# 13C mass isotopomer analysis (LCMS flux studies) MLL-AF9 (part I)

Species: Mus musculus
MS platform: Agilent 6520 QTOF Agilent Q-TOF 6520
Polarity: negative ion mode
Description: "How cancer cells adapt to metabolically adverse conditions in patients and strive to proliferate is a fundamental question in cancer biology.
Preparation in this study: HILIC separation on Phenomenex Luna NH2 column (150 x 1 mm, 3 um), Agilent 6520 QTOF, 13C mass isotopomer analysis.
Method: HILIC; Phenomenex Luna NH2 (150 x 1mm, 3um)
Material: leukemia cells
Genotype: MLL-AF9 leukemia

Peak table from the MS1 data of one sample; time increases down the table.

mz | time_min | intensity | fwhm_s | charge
806.565 | 28.70 | 1.7e3 | 63 | -
592.402 | 28.70 | 1.5e3 | 61 | -
524.110 | 28.70 | 1.3e3 | 32 | -
271.156 | 28.72 | 2.3e3 | 38 | -
567.212 | 28.72 | 1.8e3 | 48 | -
274.051 | 28.72 | 1.8e3 | 37 | -
306.074 | 28.72 | 1.3e3 | 66 | -
913.243 | 28.73 | 3.4e3 | 64 | -
915.585 | 28.73 | 2.8e3 | 46 | -
261.056 | 28.73 | 1.9e3 | 107 | -
667.179 | 28.73 | 1.8e3 | 24 | -
830.572 | 28.73 | 1.4e3 | 22 | -
591.401 | 28.75 | 3.2e3 | 69 | -
923.189 | 28.75 | 1.3e3 | 13 | -
501.264 | 28.75 | 1.3e3 | 24 | -
289.058 | 28.77 | 2.3e3 | 38 | -
257.923 | 28.77 | 2.0e3 | 31 | -
701.173 | 28.77 | 1.8e3 | 24 | -
719.218 | 28.78 | 5.0e3 | 26 | 1
502.100 | 28.78 | 3.9e3 | 171 | -
677.497 | 28.78 | 2.0e3 | 10 | -
912.256 | 28.78 | 1.8e3 | 33 | -
750.530 | 28.78 | 1.7e3 | 7 | -
871.687 | 28.78 | 1.4e3 | 50 | -
134.893 | 28.78 | 1.3e3 | 56 | -
467.130 | 28.80 | 2.0e3 | 35 | -
722.201 | 28.82 | 2.3e3 | 24 | -
274.051 | 28.82 | 2.0e3 | 49 | -
331.101 | 28.82 | 1.9e3 | 27 | -
680.474 | 28.82 | 1.5e3 | 27 | -
661.203 | 28.83 | 2.3e3 | 8 | -
771.537 | 28.85 | 2.3e3 | 158 | -
828.599 | 28.85 | 1.3e3 | 55 | 1
780.542 | 28.87 | 2.5e3 | 35 | -
703.516 | 28.87 | 2.2e3 | 159 | -
770.545 | 28.88 | 4.1e3 | 301 | -
249.974 | 28.88 | 1.8e3 | 151 | -
329.091 | 28.88 | 1.7e3 | 71 | -
1045.211 | 28.88 | 1.4e3 | 53 | -
831.441 | 28.90 | 1.5e3 | 5 | -
